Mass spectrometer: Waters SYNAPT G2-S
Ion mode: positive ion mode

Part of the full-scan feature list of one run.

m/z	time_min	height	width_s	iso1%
644.501	20.28	2.9e2	1	-
540.449	20.28	2.8e2	4	-
240.989	20.28	2.6e2	7	-
866.205	20.29	3.0e2	3	-
526.433	20.29	2.7e2	4	-
344.989	20.30	3.1e2	4	-
620.305	20.30	3.1e2	3	-
806.551	20.30	2.7e2	5	-
950.292	20.30	3.9e2	9	-
505.273	20.33	4.7e2	5	-
477.270	20.33	3.4e2	3	-
309.330	20.33	2.6e2	4	-
124.025	20.34	4.1e2	3	-
950.299	20.35	2.9e2	2	64
1030.363	20.36	4.2e2	4	62
331.221	20.36	3.3e2	3	-
761.517	20.36	3.0e2	5	-
325.213	20.37	3.1e2	3	-
337.360	20.37	3.0e2	2	-
505.270	20.37	2.5e2	1	-
386.751	20.37	3.7e2	7	-
492.286	20.38	4.0e2	3	-
304.290	20.38	4.1e2	2	-
761.523	20.38	4.1e2	1	-
504.431	20.38	2.5e2	4	-
504.327	20.38	3.6e2	3	-
620.290	20.38	3.5e2	2	-
1031.370	20.38	2.8e2	1	-
304.287	20.38	2.8e2	4	-
279.284	20.38	2.6e2	1	-
292.144	20.39	2.7e2	4	-
182.192	20.39	2.7e2	10	-
143.021	20.39	2.6e2	14	-
305.897	20.40	2.7e2	1	-
762.528	20.40	2.6e2	3	-
302.290	20.40	2.6e2	4	-
503.292	20.40	2.7e2	2	-
160.002	20.40	2.5e2	5	-
257.971	20.41	2.6e2	4	-
262.984	20.41	4.7e2	11	-
560.335	20.41	2.7e2	5	-
1030.358	20.42	4.6e2	2	-
556.444	20.42	3.3e2	2	-
761.529	20.43	3.4e2	3	-
805.548	20.43	3.7e2	4	-
139.126	20.43	3.7e2	2	-
513.312	20.44	3.1e2	3	-
230.250	20.44	2.5e2	1	-
489.269	20.45	2.8e2	10	-
514.300	20.45	3.2e2	1	-
320.240	20.46	3.5e2	1	-
805.540	20.46	3.0e2	2	-
461.277	20.46	3.2e2	4	-
304.303	20.47	2.6e2	15	-
950.298	20.47	5.0e2	7	-
330.257	20.47	2.6e2	2	-
171.114	20.48	3.6e2	3	-
331.718	20.48	2.8e2	3	-
492.282	20.48	4.3e2	6	-
198.162	20.48	2.9e2	6	-
503.287	20.48	3.7e2	1	-
330.339	20.49	2.9e2	2	-
129.103	20.49	4.4e2	1	-
447.275	20.49	3.1e2	7	-
558.320	20.49	2.8e2	3	-
413.267	20.49	3.5e2	3	-
299.347	20.49	3.2e2	6	-
505.272	20.50	3.5e2	8	-
182.192	20.53	4.1e2	4	-
866.200	20.53	3.6e2	5	-
1030.366	20.56	4.4e2	4	-
343.231	20.56	4.0e2	3	-
125.110	20.57	2.8e2	3	-
386.752	20.57	2.8e2	4	50
299.343	20.57	3.5e2	4	-
325.220	20.57	3.2e2	1	-
199.183	20.58	3.1e2	6	-
503.433	20.58	2.8e2	2	-
325.215	20.58	4.0e2	6	-
448.258	20.59	5.1e2	8	-
761.526	20.59	4.0e2	7	70
104.994	20.59	3.1e2	8	-
761.521	20.59	4.0e2	4	69
157.172	20.59	3.6e2	7	-
302.288	20.59	2.5e2	3	-
768.131	20.60	3.0e2	3	-
337.361	20.60	3.1e2	5	-
142.036	20.60	3.1e2	3	-
543.319	20.60	2.8e2	8	-
257.970	20.60	2.8e2	3	-
492.285	20.61	4.8e2	3	-
279.095	20.62	3.4e2	4	-
503.300	20.62	2.9e2	3	-
129.104	20.63	4.8e2	8	-
160.001	20.63	3.7e2	2	-
365.228	20.63	2.7e2	2	-
446.275	20.63	4.1e2	1	-
171.149	20.63	3.6e2	2	-
369.246	20.63	2.6e2	3	-
444.348	20.63	2.5e2	1	-
